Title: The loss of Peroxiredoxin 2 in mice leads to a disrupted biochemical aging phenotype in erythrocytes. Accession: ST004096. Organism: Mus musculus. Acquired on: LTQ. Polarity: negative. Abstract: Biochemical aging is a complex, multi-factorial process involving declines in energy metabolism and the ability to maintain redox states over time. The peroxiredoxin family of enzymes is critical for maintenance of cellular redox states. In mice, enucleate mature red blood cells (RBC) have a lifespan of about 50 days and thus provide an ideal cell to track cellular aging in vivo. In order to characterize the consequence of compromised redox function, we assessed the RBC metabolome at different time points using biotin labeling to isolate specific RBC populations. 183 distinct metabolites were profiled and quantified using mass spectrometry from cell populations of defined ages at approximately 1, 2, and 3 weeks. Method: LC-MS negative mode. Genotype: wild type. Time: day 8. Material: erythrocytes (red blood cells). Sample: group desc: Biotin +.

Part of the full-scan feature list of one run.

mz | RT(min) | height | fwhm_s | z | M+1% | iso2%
390.2 | 5.49 | 4.7e3 | 2 | - | - | -
805.0 | 5.49 | 3.7e3 | 2 | - | - | -
624.9 | 5.49 | 3.6e3 | 7 | - | - | -
733.5 | 5.49 | 3.2e3 | 6 | - | - | -
814.5 | 5.49 | 2.3e3 | 5 | - | - | -
423.2 | 5.49 | 1.2e4 | 4 | - | - | -
597.9 | 5.49 | 1.1e4 | 3 | 1 | 57 | -
561.6 | 5.49 | 1.0e4 | 3 | - | - | -
448.5 | 5.49 | 8.9e3 | 29 | - | - | -
726.3 | 5.49 | 8.8e3 | 2 | - | - | -
877.6 | 5.49 | 7.2e3 | 6 | - | - | -
210.3 | 5.49 | 6.8e3 | 5 | - | - | -
736.1 | 5.49 | 5.6e3 | 3 | - | - | -
609.5 | 5.49 | 5.5e3 | 2 | - | - | -
600.6 | 5.49 | 4.4e3 | 3 | - | - | -
656.9 | 5.49 | 2.6e3 | 5 | - | - | -
418.5 | 5.50 | 9.8e3 | 5 | - | - | -
666.1 | 5.50 | 9.2e3 | 8 | - | - | -
599.2 | 5.50 | 8.9e3 | 4 | - | - | -
878.4 | 5.50 | 8.5e3 | 5 | - | - | -
182.2 | 5.50 | 8.4e3 | 4 | - | - | -
468.3 | 5.50 | 8.3e3 | 4 | - | - | -
370.7 | 5.50 | 7.3e3 | 4 | - | - | -
768.3 | 5.50 | 5.2e3 | 2 | - | - | -
136.2 | 5.50 | 4.5e3 | 9 | - | - | -
779.5 | 5.50 | 3.6e3 | 7 | - | - | -
556.4 | 5.51 | 7.7e3 | 6 | - | - | -
606.7 | 5.51 | 7.5e3 | 5 | - | - | -
338.6 | 5.51 | 7.4e3 | 4 | - | - | -
844.7 | 5.51 | 6.6e3 | 5 | - | - | -
533.4 | 5.51 | 6.2e3 | 5 | - | - | -
433.3 | 5.51 | 6.2e3 | 4 | - | - | -
689.7 | 5.51 | 5.7e3 | 6 | - | - | -
326.3 | 5.51 | 5.7e3 | 10 | - | - | -
501.8 | 5.51 | 4.0e3 | 2 | - | - | -
519.6 | 5.51 | 1.0e4 | 11 | - | - | -
374.4 | 5.51 | 8.0e3 | 4 | - | - | -
231.2 | 5.51 | 7.6e3 | 8 | - | - | -
146.1 | 5.51 | 7.4e3 | 7 | - | - | -
289.1 | 5.51 | 7.1e3 | 2 | - | - | -
